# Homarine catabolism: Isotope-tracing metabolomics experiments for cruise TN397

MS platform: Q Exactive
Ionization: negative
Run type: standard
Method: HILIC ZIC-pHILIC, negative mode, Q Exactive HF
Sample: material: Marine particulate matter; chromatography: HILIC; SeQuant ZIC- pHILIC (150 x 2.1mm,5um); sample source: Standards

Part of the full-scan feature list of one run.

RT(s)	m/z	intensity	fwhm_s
739	61.987	2.1e6	10
741	167.997	2.2e6	10
744	171.006	7.3e5	19
751	90.970	7.8e5	32
753	61.017	5.8e5	8
754	61.987	2.1e6	22
754	80.964	1.1e6	55
760	606.075	5.4e5	14
761	91.029	8.3e5	12
766	61.987	2.0e6	8
768	90.970	8.3e5	16
771	91.029	7.9e5	9
775	107.036	6.0e5	8
777	61.987	1.9e6	17
777	243.018	1.2e6	37
778	341.109	1.2e6	12
778	61.017	7.2e5	5
785	91.029	1.1e6	22
785	90.970	9.7e5	10
794	80.964	7.9e5	18
795	61.017	5.5e5	6
796	259.023	5.5e5	14
797	61.017	8.2e5	19
799	91.029	8.7e5	22
804	61.017	6.4e5	7
813	186.947	7.4e6	11
813	150.970	2.3e6	12
817	61.987	1.5e6	7
822	80.964	6.7e5	7
822	565.048	5.9e5	14
823	61.987	1.6e6	18
823	61.017	8.4e5	4
835	61.017	5.5e5	15
841	61.987	1.5e6	7
842	80.964	7.2e5	35
846	91.029	6.1e5	9
848	61.987	1.6e6	5
849	91.029	5.8e5	7
849	259.023	5.3e5	16
853	61.987	1.4e6	14
858	91.029	6.0e5	5
863	61.017	9.2e5	10
863	91.029	6.4e5	5
866	91.029	7.9e5	13
867	61.987	1.4e6	9
868	138.970	3.9e6	11
877	61.987	1.3e6	7
877	61.017	6.3e5	10
879	80.964	7.0e5	6
880	96.959	6.5e6	13
885	61.987	1.4e6	9
885	91.029	7.0e5	15
893	91.029	7.5e5	7
894	61.987	1.5e6	12
896	61.017	5.8e5	7
898	61.017	5.3e5	8
902	91.029	6.7e5	11
904	61.987	1.4e6	7
904	61.017	7.5e5	5
909	80.964	7.3e5	30
916	61.987	1.4e6	9
920	107.035	1.3e6	6
921	91.029	8.9e5	16
923	107.036	6.0e5	7
927	61.017	7.6e5	7
928	80.964	1.1e6	8
930	61.987	1.5e6	16
931	80.964	1.1e6	19
932	61.001	5.3e5	70
933	116.927	7.1e5	11
934	61.017	6.3e5	11
940	116.927	7.8e5	15
941	61.987	1.6e6	9
947	61.017	8.7e5	4
948	61.987	1.4e6	5
953	61.987	1.6e6	6
955	76.987	1.7e6	4
955	91.029	1.5e6	31
955	92.024	1.1e6	17
955	66.009	7.1e5	7
955	122.035	5.4e5	18
957	61.017	8.7e5	6
958	61.987	1.4e6	7
958	61.018	5.3e5	4
968	61.987	1.6e6	17
969	91.029	1.0e6	6
972	96.959	5.9e5	4
974	132.056	1.2e6	10
974	105.045	6.0e5	16
975	76.987	7.9e5	5
976	80.964	9.1e5	34
976	81.045	6.7e5	44
979	116.928	8.4e5	32
981	107.035	3.0e6	30
981	132.056	1.7e6	40
981	61.987	1.4e6	6
981	92.024	1.3e6	43
981	82.029	7.6e5	27
981	121.051	6.8e5	18
981	163.062	6.4e5	29
981	95.024	6.3e5	35
981	93.008	6.2e5	21
981	133.051	6.0e5	30
981	123.055	5.4e5	56
981	91.029	2.0e6	47
981	120.056	8.6e5	46
981	122.035	8.3e5	17
981	131.035	8.0e5	29
981	90.009	6.8e5	7
983	80.964	8.3e5	9
983	116.927	8.1e5	4
986	61.017	9.7e5	10
989	122.035	7.9e5	25
990	81.045	7.1e5	22
995	61.017	7.6e5	6
997	116.928	9.9e5	13
999	61.987	1.5e6	25
1002	61.017	1.0e6	5
1003	116.928	1.2e6	11
1005	66.009	6.2e5	8
1006	76.987	9.1e5	5
1006	81.045	6.9e5	56
1011	86.024	5.5e5	105
1012	92.024	1.3e6	6
1012	145.051	1.1e6	47
1012	76.987	1.1e6	5
1012	136.051	9.0e5	17
1012	148.051	8.5e5	45
1012	82.029	7.5e5	24
1012	121.051	7.3e5	17
1012	134.035	6.8e5	32
1012	107.043	6.1e5	17
1012	108.019	5.6e5	7
1012	124.051	5.3e5	46
1014	61.987	1.4e6	6
1014	122.035	5.7e5	5
1019	61.987	1.3e6	10
1024	61.017	5.6e5	6
1027	80.964	8.2e5	45
1036	61.987	1.4e6	17
1042	61.017	8.8e5	7
1044	61.987	1.3e6	7
1045	76.987	1.3e6	4
1050	80.964	7.3e5	9
1053	76.987	1.2e6	4
1053	120.056	6.9e5	17
1054	61.987	1.3e6	17
1057	80.964	8.1e5	9
1057	61.017	6.5e5	6
1059	92.024	1.4e6	8
1059	82.029	9.1e5	25
1059	136.051	9.1e5	31
1059	66.009	9.0e5	9
1059	122.035	8.7e5	33
1059	107.024	6.2e5	30
1059	108.019	5.4e5	25
1060	76.987	8.9e5	4
1063	136.051	7.1e5	20
1064	76.987	6.7e5	4
1065	61.017	6.5e5	5
1072	76.987	1.2e6	5
1073	61.017	7.8e5	5
1074	132.983	5.6e5	200
1081	61.987	1.4e6	7
1081	61.017	8.4e5	7
1082	96.959	9.8e5	4
1087	92.024	1.2e6	14
1087	61.001	5.4e5	19
1090	76.987	9.0e5	4
1091	120.056	8.1e5	22
1093	80.964	1.1e6	30
1095	90.009	6.1e5	8
1097	61.987	1.4e6	19
1100	76.987	6.7e5	5
1101	61.017	8.1e5	21
1105	122.035	7.9e5	38
1109	92.024	1.2e6	19
1110	122.035	6.1e5	7
1111	76.987	1.6e6	5
1111	61.987	1.3e6	6
1118	238.892	1.2e6	14
1118	118.941	6.7e5	14
1121	61.987	1.2e6	26
1123	76.987	8.0e5	5
1123	105.045	5.7e5	8
1124	92.024	1.1e6	11
1124	66.009	7.6e5	8
1124	95.024	6.0e5	38
1125	61.017	6.7e5	5
1136	131.035	7.2e5	9
1137	107.035	2.8e6	9
1137	91.029	2.0e6	14
1137	132.056	1.4e6	10
1137	145.051	1.0e6	12
1137	122.035	9.1e5	14
1137	136.051	9.0e5	14
1137	80.964	8.7e5	20
1137	105.045	7.0e5	6
1137	134.035	6.8e5	11
1137	90.009	6.3e5	7
1137	133.051	6.2e5	6
1137	93.008	6.0e5	8
1137	121.051	5.7e5	14
1137	107.043	5.3e5	10
1143	61.987	1.1e6	5
1149	91.029	1.5e6	16
1152	76.987	1.0e6	7
1155	132.983	5.5e5	56
1156	61.987	1.2e6	9
1160	80.964	7.2e5	40
1161	61.017	5.5e5	4
1167	61.987	1.2e6	13
1169	91.029	1.5e6	26
1169	122.035	6.6e5	18
1170	61.017	8.2e5	5
1170	105.045	6.4e5	40
1173	76.987	1.7e6	4
1174	61.987	1.2e6	4
1181	61.017	5.5e5	5
1182	61.987	1.1e6	10
1183	61.017	8.3e5	8
1185	92.024	1.1e6	28
1185	76.987	9.3e5	12
1185	66.009	7.3e5	6
1185	82.029	6.5e5	50
1185	95.024	6.0e5	59
1190	61.987	1.4e6	10
1190	96.959	1.4e6	4
1190	121.051	5.4e5	19
1192	91.029	1.6e6	11
1195	122.035	8.9e5	18
1199	96.959	5.7e5	4
1200	61.987	1.2e6	7
1202	76.987	8.2e5	4
1213	80.964	7.1e5	10
1218	61.987	1.1e6	17
1223	61.017	7.8e5	10
1224	80.964	7.4e5	10
1225	122.035	6.3e5	30
1228	105.045	5.3e5	49
1230	122.035	6.6e5	7
1231	76.987	5.3e5	8
1231	61.987	1.1e6	12
1233	66.009	5.6e5	15
1236	122.035	5.9e5	4
1240	96.959	5.9e5	4
1244	96.959	9.6e6	4
1244	96.969	2.7e6	4
1244	61.987	1.7e6	9
1244	98.966	1.0e6	4
1244	121.051	9.7e5	4
1245	66.009	5.7e5	14
1255	92.024	1.2e6	14
1256	61.987	1.1e6	14
1256	81.045	6.7e5	15
1257	61.017	8.7e5	9
1258	120.056	7.3e5	37
1258	105.045	7.0e5	19
1258	134.035	7.0e5	51
1258	133.051	6.0e5	57
1258	82.029	7.9e5	22
1258	81.045	7.2e5	7
1263	76.987	1.2e6	4
1264	80.964	7.3e5	8
1267	61.017	6.2e5	4
1270	61.987	1.1e6	11
1271	83.024	4.1e6	73
1271	107.035	3.3e6	57
1271	65.013	2.5e6	67
1271	91.029	2.2e6	74
1271	68.013	1.8e6	72
1271	132.056	1.6e6	53
1271	92.024	1.6e6	59
1271	66.009	1.2e6	10
1271	145.051	1.1e6	55
1271	136.051	1.1e6	32
1271	122.035	1.1e6	32
1271	82.029	9.7e5	44
1271	148.051	9.1e5	73
1271	95.024	9.0e5	27
1271	81.045	8.7e5	9
1271	105.045	8.1e5	25
1271	107.024	7.7e5	55
1271	131.035	7.5e5	57
1271	163.062	7.3e5	73
1271	110.035	7.1e5	55
1271	86.024	7.0e5	103
1271	93.008	6.5e5	56
1271	124.051	6.5e5	44
1271	108.019	6.3e5	55
1271	65.997	6.1e5	9
1271	123.055	5.8e5	73
1271	121.051	5.5e5	39
1271	99.019	5.4e5	73
1272	61.017	9.4e5	4
1278	81.045	7.4e5	8
1280	80.964	8.9e5	12
1282	76.987	1.2e6	6
1283	90.009	6.5e5	56
1284	61.987	1.1e6	10
1285	61.017	7.8e5	6
1285	61.987	1.0e6	6
1288	76.987	2.0e6	10
1288	136.051	9.1e5	18
1288	81.045	7.0e5	22
1288	73.016	6.8e5	10
1288	120.056	6.0e5	23
1291	122.035	9.7e5	20
1293	61.987	1.1e6	9
1296	61.017	1.1e6	6
1296	105.045	7.2e5	17
1296	134.035	5.7e5	12
1306	81.045	6.4e5	14
1307	136.051	8.6e5	22
1308	61.987	1.0e6	12
1308	80.964	8.5e5	36
1311	61.001	5.5e5	23
1313	95.024	7.9e5	37
1317	61.987	1.0e6	10
1321	61.017	8.9e5	11
1321	76.987	8.7e5	6
1323	61.987	9.6e5	4
1323	66.009	5.4e5	8
1330	122.035	8.0e5	8
1332	61.017	8.9e5	6
1335	81.045	6.6e5	48
1337	107.035	2.8e6	11
1337	92.024	1.4e6	11
1337	132.056	1.3e6	15
1337	122.035	1.1e6	5
1337	76.987	1.0e6	4
1337	136.051	9.8e5	11
1337	145.051	9.5e5	11
1337	148.051	9.4e5	11
1337	134.035	8.2e5	15
1337	82.029	8.1e5	17
1337	66.009	8.0e5	6
1337	105.045	7.5e5	11
1337	131.035	7.1e5	13
1337	120.056	6.9e5	15
1337	107.024	6.7e5	11
1337	163.062	6.3e5	15
1342	122.035	7.0e5	5
1348	80.964	6.9e5	19
1348	61.017	6.1e5	9
1351	122.035	7.0e5	5
1351	66.009	6.2e5	5
1354	61.017	8.1e5	5
1357	61.987	1.1e6	12
1362	122.035	5.9e5	8
1368	80.964	6.1e5	8
1374	61.017	6.8e5	5
1375	76.987	9.5e5	4
1375	122.035	8.8e5	5
1375	96.959	6.9e5	4
1375	66.009	6.6e5	5
1375	134.035	6.1e5	5
1375	107.024	5.8e5	5
1382	80.964	7.7e5	9
1383	76.987	6.7e5	4
1384	61.987	8.4e5	16
1384	80.964	8.3e5	8
1387	61.017	1.0e6	7
1393	76.990	5.9e5	14
1398	74.993	3.7e6	450
1403	61.995	5.3e6	6
1403	132.983	7.7e5	66
1403	76.990	5.5e5	34
1405	101.023	5.9e5	82
1405	61.017	5.9e5	4
1410	86.024	6.2e5	14
1413	61.017	6.1e5	10
1414	95.024	6.1e5	24
1415	74.024	5.3e5	174
1417	98.024	7.4e5	24
1421	107.036	6.7e5	4
1422	75.008	5.7e5	76
1423	80.964	8.6e5	7
1425	61.987	7.1e5	6
1426	107.036	6.7e5	5
1427	125.035	6.2e5	24
1427	75.008	6.2e5	5
1428	74.024	7.2e5	15
1431	122.035	1.1e6	28
1432	82.029	8.7e5	31
1434	132.983	7.4e5	21
1434	80.964	9.3e5	12
1434	134.035	6.7e5	21
1434	76.990	5.3e5	7
1435	92.024	1.1e6	36
1437	90.970	4.0e6	350
1441	111.019	7.1e5	26
1442	132.983	6.7e5	17
1444	125.035	8.2e5	22
1446	113.035	6.4e5	33
1446	96.008	6.3e5	19
1449	101.023	9.3e5	45
1451	80.964	1.1e6	15
1452	74.024	1.0e6	22
1453	125.035	7.3e5	5
